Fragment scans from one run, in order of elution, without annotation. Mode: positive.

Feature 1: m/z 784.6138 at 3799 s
| m/z | I |
| ----- | ----- |
| 775.830 | 11 |
| 766.629 | 14 |
| 757.589 | 6 |
| 741.701 | 7 |
| 740.743 | 6 |
| 726.513 | 7 |
| 725.631 | 100 |
| 601.640 | 5 |
| 579.902 | 6 |
| 442.372 | 6 |
| 397.161 | 5 |
| 395.414 | 7 |
| 390.886 | 4 |
| 184.165 | 8 |

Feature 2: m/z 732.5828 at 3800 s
| m/z | I |
| ----- | ----- |
| 715.556 | 4 |
| 714.598 | 43 |
| 591.614 | 45 |
| 420.301 | 100 |
| 394.415 | 8 |
| 393.277 | 10 |
| 392.253 | 96 |
| 369.328 | 20 |
| 365.331 | 4 |
| 364.229 | 71 |
| 341.276 | 19 |
| 313.260 | 16 |
| 183.957 | 35 |

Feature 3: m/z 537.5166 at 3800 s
| m/z | I |
| ----- | ----- |
| 537.517 | 100 |
| 297.275 | 30 |
| 282.275 | 11 |
| 257.244 | 16 |
| 239.234 | 41 |
| 137.131 | 13 |
| 125.131 | 7 |
| 123.115 | 25 |
| 113.131 | 11 |
| 111.115 | 12 |
| 109.100 | 38 |
| 99.116 | 16 |
| 97.100 | 26 |
| 95.084 | 48 |

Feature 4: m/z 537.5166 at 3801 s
| m/z | I |
| ----- | ----- |
| 520.275 | 11 |
| 482.351 | 7 |
| 469.748 | 4 |
| 297.323 | 17 |
| 281.208 | 100 |
| 257.290 | 10 |
| 183.168 | 7 |
| 179.173 | 5 |
| 169.217 | 15 |
| 155.144 | 18 |
| 141.162 | 16 |
| 99.119 | 4 |

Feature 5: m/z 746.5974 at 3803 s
| m/z | I |
| ----- | ----- |
| 740.378 | 18 |
| 728.908 | 36 |
| 728.006 | 22 |
| 691.259 | 13 |
| 686.444 | 15 |
| 665.338 | 14 |
| 552.650 | 13 |
| 545.594 | 13 |
| 480.417 | 13 |
| 463.297 | 21 |
| 239.096 | 17 |
| 184.942 | 19 |
| 184.064 | 100 |
| 165.985 | 16 |

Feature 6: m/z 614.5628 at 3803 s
| m/z | I |
| ----- | ----- |
| 567.741 | 5 |
| 442.415 | 6 |
| 441.439 | 6 |
| 427.901 | 5 |
| 424.653 | 5 |
| 347.132 | 5 |
| 264.265 | 100 |
| 184.986 | 5 |
| 145.057 | 5 |
| 145.046 | 5 |
| 133.084 | 5 |
| 126.106 | 5 |
| 121.043 | 5 |
| 95.085 | 7 |

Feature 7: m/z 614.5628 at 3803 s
| m/z | I |
| ----- | ----- |
| 372.340 | 3 |
| 265.251 | 5 |
| 264.263 | 100 |

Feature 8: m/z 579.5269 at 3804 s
| m/z | I |
| ----- | ----- |
| 579.526 | 100 |
| 267.265 | 8 |
| 249.254 | 2 |
| 239.234 | 13 |
| 221.223 | 2 |
| 165.162 | 2 |
| 151.146 | 3 |
| 137.131 | 9 |
| 125.131 | 3 |
| 123.115 | 18 |
| 111.115 | 9 |
| 109.100 | 30 |
| 97.100 | 18 |
| 95.084 | 41 |

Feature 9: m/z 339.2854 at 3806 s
| m/z | I |
| ----- | ----- |
| 339.285 | 100 |
| 265.249 | 6 |
| 247.239 | 6 |
| 149.130 | 9 |
| 139.110 | 4 |
| 135.115 | 17 |
| 123.115 | 6 |
| 121.100 | 17 |
| 111.115 | 7 |
| 109.100 | 13 |
| 107.084 | 7 |
| 97.100 | 14 |
| 95.084 | 22 |
| 93.069 | 5 |

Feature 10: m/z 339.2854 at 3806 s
| m/z | I |
| ----- | ----- |
| 266.293 | 5 |
| 265.224 | 100 |
| 165.166 | 10 |
| 163.121 | 6 |
| 151.148 | 15 |
| 149.091 | 18 |
| 139.011 | 7 |
| 137.160 | 7 |
| 135.055 | 20 |
| 123.070 | 11 |
| 121.112 | 10 |
| 109.121 | 6 |
| 95.083 | 16 |
| 83.029 | 6 |

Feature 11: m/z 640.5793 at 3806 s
| m/z | I |
| ----- | ----- |
| 640.584 | 51 |
| 622.604 | 48 |
| 585.220 | 32 |
| 529.152 | 14 |
| 395.090 | 98 |
| 313.281 | 15 |
| 312.295 | 16 |
| 311.290 | 36 |
| 292.298 | 22 |
| 284.261 | 12 |
| 283.259 | 100 |
| 264.265 | 60 |
| 255.228 | 12 |
| 207.963 | 14 |

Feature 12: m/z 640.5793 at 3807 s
| m/z | I |
| ----- | ----- |
| 623.578 | 87 |
| 622.590 | 36 |
| 605.537 | 100 |
| 585.262 | 3 |
| 367.298 | 97 |
| 341.273 | 9 |
| 339.359 | 8 |
| 313.212 | 79 |
| 311.341 | 9 |
| 283.233 | 12 |
| 264.299 | 7 |

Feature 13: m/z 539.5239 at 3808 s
| m/z | I |
| ----- | ----- |
| 539.523 | 100 |
| 299.286 | 8 |
| 298.277 | 13 |
| 297.275 | 8 |
| 286.956 | 17 |
| 240.235 | 13 |
| 239.235 | 9 |
| 123.115 | 15 |
| 111.115 | 9 |
| 109.100 | 18 |
| 99.115 | 9 |
| 97.100 | 15 |
| 96.088 | 13 |
| 95.084 | 40 |

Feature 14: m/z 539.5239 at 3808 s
| m/z | I |
| ----- | ----- |
| 521.425 | 100 |
| 516.934 | 27 |
| 511.320 | 69 |
| 493.302 | 32 |
| 474.093 | 53 |
| 464.569 | 46 |
| 457.537 | 19 |
| 417.502 | 19 |
| 397.287 | 32 |
| 282.281 | 46 |
| 264.320 | 28 |
| 156.087 | 32 |
| 127.053 | 20 |
| 99.123 | 17 |

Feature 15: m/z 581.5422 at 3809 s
| m/z | I |
| ----- | ----- |
| 525.093 | 12 |
| 268.268 | 10 |
| 240.237 | 17 |
| 239.233 | 21 |
| 137.131 | 21 |
| 124.119 | 14 |
| 123.115 | 36 |
| 111.115 | 20 |
| 110.103 | 24 |
| 109.100 | 70 |
| 98.103 | 11 |
| 97.100 | 47 |
| 96.088 | 27 |
| 95.084 | 100 |

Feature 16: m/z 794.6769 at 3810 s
| m/z | I |
| ----- | ----- |
| 616.631 | 5 |
| 282.275 | 12 |
| 264.265 | 100 |
| 252.265 | 13 |
| 184.071 | 5 |

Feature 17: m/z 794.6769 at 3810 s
| m/z | I |
| ----- | ----- |
| 735.556 | 6 |
| 632.660 | 32 |
| 616.686 | 14 |
| 614.639 | 100 |
| 602.665 | 4 |
| 264.208 | 52 |

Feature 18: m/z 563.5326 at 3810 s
| m/z | I |
| ----- | ----- |
| 307.283 | 100 |
| 297.326 | 9 |
| 289.289 | 45 |
| 219.213 | 8 |
| 191.180 | 7 |
| 177.165 | 7 |
| 165.156 | 5 |
| 163.188 | 8 |
| 151.084 | 7 |
| 149.059 | 11 |
| 137.144 | 9 |
| 135.122 | 10 |
| 123.051 | 8 |
| 121.068 | 6 |

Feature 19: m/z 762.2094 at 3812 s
| m/z | I |
| ----- | ----- |
| 463.202 | 13 |
| 417.029 | 10 |
| 361.021 | 14 |
| 357.063 | 10 |
| 343.011 | 10 |
| 301.055 | 17 |
| 300.058 | 9 |
| 299.058 | 12 |
| 283.044 | 15 |
| 281.047 | 12 |
| 221.081 | 11 |
| 185.074 | 12 |
| 184.071 | 100 |
| 149.043 | 21 |

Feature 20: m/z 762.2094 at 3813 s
| m/z | I |
| ----- | ----- |
| 620.661 | 30 |
| 507.147 | 94 |
| 506.156 | 69 |
| 505.159 | 88 |
| 504.168 | 24 |
| 433.110 | 35 |
| 432.094 | 36 |
| 431.110 | 58 |
| 285.011 | 21 |
| 284.054 | 25 |
| 283.052 | 100 |
| 282.048 | 51 |
| 281.065 | 69 |
| 184.053 | 44 |

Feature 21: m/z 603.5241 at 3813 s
| m/z | I |
| ----- | ----- |
| 529.375 | 37 |
| 339.278 | 61 |
| 321.280 | 61 |
| 265.231 | 100 |
| 263.213 | 20 |
| 247.225 | 26 |
| 149.171 | 31 |

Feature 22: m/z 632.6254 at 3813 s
| m/z | I |
| ----- | ----- |
| 632.626 | 5 |
| 282.275 | 22 |
| 264.265 | 100 |
| 252.265 | 12 |

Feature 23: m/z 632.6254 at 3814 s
| m/z | I |
| ----- | ----- |
| 615.388 | 4 |
| 614.647 | 100 |
| 602.657 | 15 |
| 368.393 | 6 |
| 282.241 | 8 |
| 264.255 | 70 |

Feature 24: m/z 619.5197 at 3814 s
| m/z | I |
| ----- | ----- |
| 619.518 | 100 |
| 544.106 | 4 |
| 543.103 | 12 |
| 526.096 | 1 |
| 525.092 | 4 |
| 341.301 | 1 |
| 313.267 | 1 |
| 233.032 | 1 |
| 97.100 | 1 |
| 95.084 | 1 |

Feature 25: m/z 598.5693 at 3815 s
| m/z | I |
| ----- | ----- |
| 596.461 | 61 |
| 579.660 | 78 |
| 554.739 | 100 |
| 552.787 | 59 |
| 543.393 | 40 |
| 542.165 | 46 |
| 501.600 | 36 |
| 493.265 | 41 |
| 488.327 | 38 |
| 306.338 | 82 |

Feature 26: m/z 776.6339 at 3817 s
| m/z | I |
| ----- | ----- |
| 776.640 | 8 |
| 652.686 | 7 |
| 591.642 | 15 |
| 185.971 | 10 |
| 184.958 | 23 |
| 183.968 | 100 |

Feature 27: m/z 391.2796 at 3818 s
| m/z | I |
| ----- | ----- |
| 373.224 | 6 |
| 355.423 | 4 |
| 348.086 | 4 |
| 322.326 | 5 |
| 317.854 | 4 |
| 294.290 | 100 |
| 293.296 | 10 |
| 279.255 | 3 |
| 201.245 | 3 |
| 149.026 | 6 |
| 143.087 | 3 |

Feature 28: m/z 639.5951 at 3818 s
| m/z | I |
| ----- | ----- |
| 621.620 | 28 |
| 552.188 | 17 |
| 509.340 | 19 |
| 485.117 | 18 |
| 457.768 | 17 |
| 451.871 | 30 |
| 426.237 | 16 |
| 415.396 | 11 |
| 385.358 | 11 |
| 377.977 | 13 |
| 369.431 | 26 |
| 313.353 | 19 |
| 312.321 | 100 |
| 181.016 | 24 |

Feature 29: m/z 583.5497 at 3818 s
| m/z | I |
| ----- | ----- |
| 578.526 | 31 |
| 576.053 | 37 |
| 565.522 | 87 |
| 563.265 | 100 |
| 556.462 | 36 |
| 554.785 | 36 |
| 553.467 | 44 |
| 541.635 | 60 |
| 499.452 | 33 |
| 449.371 | 94 |
| 401.294 | 37 |
| 242.282 | 34 |
| 240.271 | 42 |
| 213.177 | 47 |

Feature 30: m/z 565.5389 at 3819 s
| m/z | I |
| ----- | ----- |
| 327.332 | 6 |
| 310.306 | 14 |
| 282.275 | 11 |
| 125.131 | 12 |
| 123.115 | 10 |
| 121.100 | 7 |
| 112.119 | 19 |
| 111.115 | 45 |
| 110.103 | 8 |
| 109.100 | 23 |
| 98.103 | 36 |
| 97.100 | 100 |
| 96.088 | 8 |
| 95.084 | 26 |

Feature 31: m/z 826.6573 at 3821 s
| m/z | I |
| ----- | ----- |
| 826.650 | 69 |
| 796.503 | 4 |
| 767.686 | 18 |
| 646.729 | 7 |
| 184.019 | 100 |

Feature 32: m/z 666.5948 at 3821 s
| m/z | I |
| ----- | ----- |
| 649.637 | 99 |
| 648.752 | 28 |
| 647.714 | 4 |
| 631.616 | 100 |
| 630.998 | 5 |
| 610.512 | 10 |
| 367.339 | 88 |
| 356.399 | 3 |
| 339.261 | 73 |
| 311.289 | 58 |

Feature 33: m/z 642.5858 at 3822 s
| m/z | I |
| ----- | ----- |
| 625.564 | 100 |
| 624.581 | 36 |
| 607.644 | 69 |
| 537.495 | 36 |
| 453.487 | 6 |
| 397.365 | 12 |
| 383.298 | 23 |
| 369.255 | 33 |
| 355.251 | 10 |
| 343.301 | 15 |
| 342.301 | 26 |
| 341.324 | 36 |
| 340.413 | 18 |
| 339.273 | 10 |

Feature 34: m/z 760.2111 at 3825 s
| m/z | I |
| ----- | ----- |
| 741.676 | 28 |
| 619.629 | 100 |
| 505.122 | 76 |
| 504.148 | 30 |
| 503.122 | 27 |
| 431.078 | 31 |
| 393.320 | 50 |
| 392.303 | 41 |
| 365.273 | 30 |
| 364.290 | 40 |
| 283.022 | 34 |
| 282.008 | 27 |
| 281.029 | 60 |
| 184.002 | 46 |

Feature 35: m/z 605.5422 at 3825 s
| m/z | I |
| ----- | ----- |
| 605.541 | 100 |
| 265.249 | 18 |
| 247.239 | 11 |
| 149.130 | 12 |
| 137.131 | 8 |
| 135.115 | 22 |
| 123.115 | 22 |
| 121.100 | 21 |
| 111.115 | 15 |
| 109.100 | 43 |
| 107.084 | 7 |
| 97.100 | 35 |
| 95.084 | 64 |
| 93.069 | 7 |

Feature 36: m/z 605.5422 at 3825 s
| m/z | I |
| ----- | ----- |
| 586.608 | 7 |
| 531.667 | 19 |
| 349.349 | 5 |
| 341.406 | 36 |
| 321.247 | 26 |
| 293.263 | 14 |
| 267.267 | 43 |
| 265.243 | 100 |
| 249.298 | 9 |
| 247.196 | 26 |
| 151.052 | 6 |
| 149.097 | 6 |
| 137.083 | 6 |
| 135.059 | 6 |

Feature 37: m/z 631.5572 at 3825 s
| m/z | I |
| ----- | ----- |
| 631.556 | 100 |
| 293.280 | 15 |
| 282.275 | 19 |
| 265.268 | 59 |
| 264.265 | 90 |
| 252.265 | 11 |
| 149.130 | 14 |
| 135.115 | 26 |
| 123.115 | 16 |
| 121.100 | 26 |
| 111.115 | 14 |
| 109.100 | 34 |
| 97.100 | 28 |
| 95.084 | 46 |

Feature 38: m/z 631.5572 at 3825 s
| m/z | I |
| ----- | ----- |
| 614.440 | 6 |
| 613.633 | 100 |
| 601.676 | 12 |
| 557.620 | 14 |
| 539.613 | 5 |
| 367.333 | 11 |
| 349.292 | 12 |
| 321.267 | 6 |
| 293.249 | 28 |
| 282.340 | 4 |
| 275.219 | 6 |
| 265.232 | 44 |
| 264.208 | 34 |
| 247.215 | 5 |

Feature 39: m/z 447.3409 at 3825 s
| m/z | I |
| ----- | ----- |
| 447.336 | 21 |
| 433.209 | 3 |
| 349.361 | 21 |
| 333.089 | 3 |
| 305.088 | 3 |
| 167.033 | 3 |
| 149.021 | 100 |

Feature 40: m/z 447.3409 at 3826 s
| m/z | I |
| ----- | ----- |
| 438.284 | 10 |
| 431.302 | 36 |
| 430.529 | 21 |
| 429.431 | 35 |
| 404.105 | 6 |
| 389.384 | 8 |
| 388.127 | 12 |
| 343.198 | 6 |
| 307.205 | 18 |
| 298.697 | 7 |
| 289.200 | 100 |
| 287.109 | 8 |
| 197.083 | 5 |
| 141.177 | 79 |

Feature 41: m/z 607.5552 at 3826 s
| m/z | I |
| ----- | ----- |
| 495.259 | 20 |
| 149.130 | 17 |
| 136.118 | 16 |
| 135.115 | 31 |
| 123.115 | 29 |
| 122.103 | 14 |
| 121.100 | 35 |
| 111.115 | 30 |
| 110.103 | 21 |
| 109.100 | 70 |
| 98.103 | 14 |
| 97.100 | 68 |
| 96.088 | 36 |
| 95.084 | 100 |

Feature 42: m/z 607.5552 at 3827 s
| m/z | I |
| ----- | ----- |
| 589.599 | 100 |
| 551.334 | 36 |
| 533.597 | 4 |
| 495.338 | 4 |
| 339.329 | 41 |
| 283.185 | 3 |
| 267.265 | 3 |
| 266.221 | 4 |
| 265.279 | 7 |

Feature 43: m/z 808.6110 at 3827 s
| m/z | I |
| ----- | ----- |
| 790.610 | 7 |
| 779.001 | 6 |
| 765.543 | 35 |
| 749.629 | 100 |
| 625.756 | 9 |
| 603.536 | 4 |
| 469.380 | 3 |
| 448.445 | 4 |

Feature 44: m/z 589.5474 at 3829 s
| m/z | I |
| ----- | ----- |
| 589.548 | 18 |
| 323.291 | 4 |
| 265.249 | 6 |
| 149.130 | 5 |
| 137.131 | 5 |
| 135.115 | 9 |
| 125.131 | 11 |
| 123.115 | 10 |
| 121.100 | 9 |
| 111.115 | 51 |
| 109.100 | 16 |
| 107.084 | 4 |
| 97.100 | 100 |
| 95.084 | 26 |

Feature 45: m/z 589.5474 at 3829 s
| m/z | I |
| ----- | ----- |
| 571.624 | 19 |
| 323.364 | 7 |
| 321.305 | 6 |
| 307.271 | 100 |
| 289.315 | 35 |
| 265.152 | 16 |
| 219.226 | 6 |
| 207.139 | 7 |
| 191.110 | 7 |
| 163.166 | 8 |
| 151.139 | 8 |
| 149.047 | 8 |
| 137.171 | 7 |
| 135.063 | 7 |

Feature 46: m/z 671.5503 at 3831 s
| m/z | I |
| ----- | ----- |
| 653.632 | 98 |
| 389.337 | 72 |
| 361.299 | 100 |
| 333.377 | 43 |

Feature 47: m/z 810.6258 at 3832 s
| m/z | I |
| ----- | ----- |
| 792.951 | 6 |
| 751.597 | 100 |
| 648.777 | 19 |
| 630.647 | 30 |
| 627.616 | 10 |

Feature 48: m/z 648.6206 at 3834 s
| m/z | I |
| ----- | ----- |
| 631.391 | 57 |
| 630.602 | 100 |
| 612.872 | 12 |
| 592.277 | 16 |
| 589.620 | 19 |
| 557.637 | 35 |
| 505.476 | 19 |
| 478.448 | 11 |
| 398.456 | 23 |
| 350.057 | 14 |
| 341.229 | 13 |
| 263.216 | 12 |
| 218.786 | 16 |
| 194.214 | 12 |

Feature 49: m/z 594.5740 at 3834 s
| m/z | I |
| ----- | ----- |
| 577.383 | 5 |
| 576.369 | 8 |
| 575.603 | 4 |
| 400.079 | 6 |
| 328.312 | 31 |
| 327.338 | 5 |
| 310.273 | 100 |
| 309.281 | 20 |

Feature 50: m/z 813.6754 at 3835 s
| m/z | I |
| ----- | ----- |
| 795.687 | 45 |
| 784.104 | 8 |
| 783.269 | 9 |
| 754.485 | 100 |
| 726.661 | 17 |
| 715.801 | 24 |
| 701.515 | 10 |
| 632.600 | 9 |
| 606.851 | 8 |
| 531.347 | 8 |
| 489.171 | 67 |
| 433.403 | 11 |
| 207.942 | 10 |
| 184.024 | 39 |

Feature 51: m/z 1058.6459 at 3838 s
| m/z | I |
| ----- | ----- |
| 1040.976 | 100 |
| 1016.432 | 38 |
| 1002.832 | 40 |
| 979.085 | 31 |
| 875.927 | 24 |
| 859.769 | 30 |
| 824.668 | 25 |
| 806.497 | 38 |
| 804.465 | 46 |
| 782.649 | 23 |
| 778.790 | 33 |
| 762.640 | 43 |
| 453.154 | 32 |
| 426.081 | 25 |

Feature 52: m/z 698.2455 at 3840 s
| m/z | I |
| ----- | ----- |
| 681.699 | 15 |
| 680.782 | 100 |
| 662.639 | 23 |
| 655.459 | 12 |
| 638.838 | 24 |
| 551.927 | 18 |
| 388.470 | 12 |
| 369.084 | 14 |
| 313.371 | 58 |
| 312.341 | 58 |
| 311.315 | 94 |
| 295.159 | 16 |
| 275.233 | 13 |
| 267.107 | 14 |

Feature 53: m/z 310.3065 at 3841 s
| m/z | I |
| ----- | ----- |
| 293.297 | 100 |
| 292.236 | 53 |
| 283.197 | 7 |
| 282.117 | 14 |
| 275.221 | 28 |
| 268.129 | 12 |
| 267.137 | 9 |
| 264.215 | 11 |
| 252.240 | 8 |
| 232.192 | 10 |
| 228.087 | 9 |
| 222.140 | 11 |
| 217.255 | 9 |
| 207.121 | 7 |

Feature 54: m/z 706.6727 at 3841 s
| m/z | I |
| ----- | ----- |
| 580.354 | 14 |
| 579.352 | 4 |
| 454.216 | 10 |
| 453.212 | 7 |
| 407.310 | 4 |
| 327.072 | 3 |
| 184.071 | 100 |

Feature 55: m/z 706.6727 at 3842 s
| m/z | I |
| ----- | ----- |
| 698.139 | 7 |
| 583.559 | 3 |
| 581.455 | 38 |
| 580.418 | 100 |
| 579.413 | 21 |
| 561.536 | 4 |
| 523.613 | 4 |
| 519.521 | 7 |
| 454.162 | 5 |
| 339.259 | 4 |
| 185.232 | 4 |
| 184.142 | 9 |

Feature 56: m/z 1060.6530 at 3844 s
| m/z | I |
| ----- | ----- |
| 1043.620 | 41 |
| 1042.943 | 100 |
| 1022.576 | 18 |
| 1001.933 | 23 |
| 1000.993 | 26 |
| 973.652 | 21 |
| 958.831 | 27 |
| 955.639 | 25 |
| 952.429 | 25 |
| 948.663 | 21 |
| 898.769 | 24 |
| 873.376 | 38 |
| 498.298 | 19 |
| 389.933 | 19 |

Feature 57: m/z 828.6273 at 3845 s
| m/z | I |
| ----- | ----- |
| 811.729 | 9 |
| 810.781 | 13 |
| 797.949 | 5 |
| 785.758 | 10 |
| 783.273 | 11 |
| 770.765 | 7 |
| 769.636 | 9 |
| 768.767 | 5 |
| 741.411 | 6 |
| 687.766 | 100 |
| 576.366 | 12 |
| 548.435 | 5 |
| 185.099 | 6 |
| 184.097 | 64 |

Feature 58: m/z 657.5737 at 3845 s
| m/z | I |
| ----- | ----- |
| 657.571 | 56 |
| 387.284 | 25 |
| 331.258 | 10 |
| 313.248 | 100 |
| 295.238 | 20 |
| 215.176 | 20 |
| 201.161 | 24 |
| 187.145 | 9 |
| 173.130 | 9 |
| 159.115 | 9 |
| 145.099 | 8 |
| 131.084 | 8 |
| 109.100 | 9 |
| 95.084 | 10 |

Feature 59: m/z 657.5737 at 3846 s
| m/z | I |
| ----- | ----- |
| 640.626 | 9 |
| 639.662 | 100 |
| 565.734 | 5 |
| 547.588 | 5 |
| 389.365 | 67 |
| 387.294 | 62 |
| 369.365 | 6 |
| 331.315 | 6 |
| 313.233 | 52 |
| 297.338 | 5 |
| 295.226 | 13 |
| 215.161 | 9 |
| 203.133 | 7 |
| 201.217 | 5 |

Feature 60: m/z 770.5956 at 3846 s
| m/z | I |
| ----- | ----- |
| 711.518 | 13 |
| 587.527 | 4 |
| 565.547 | 12 |
| 184.071 | 100 |
| 146.980 | 20 |

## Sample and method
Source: Homo sapiens
MS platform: LTQ Orbitrap Velos
Time: 0 h
Method: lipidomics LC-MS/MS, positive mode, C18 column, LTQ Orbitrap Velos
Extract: MPLEx chloroform/methanol, organic phase (lipids)
Strain: Calu-3
Treatment: pandemic H1N1 influenza virus (Cal04)
Material: cultured lung cells, lipid extract
Title: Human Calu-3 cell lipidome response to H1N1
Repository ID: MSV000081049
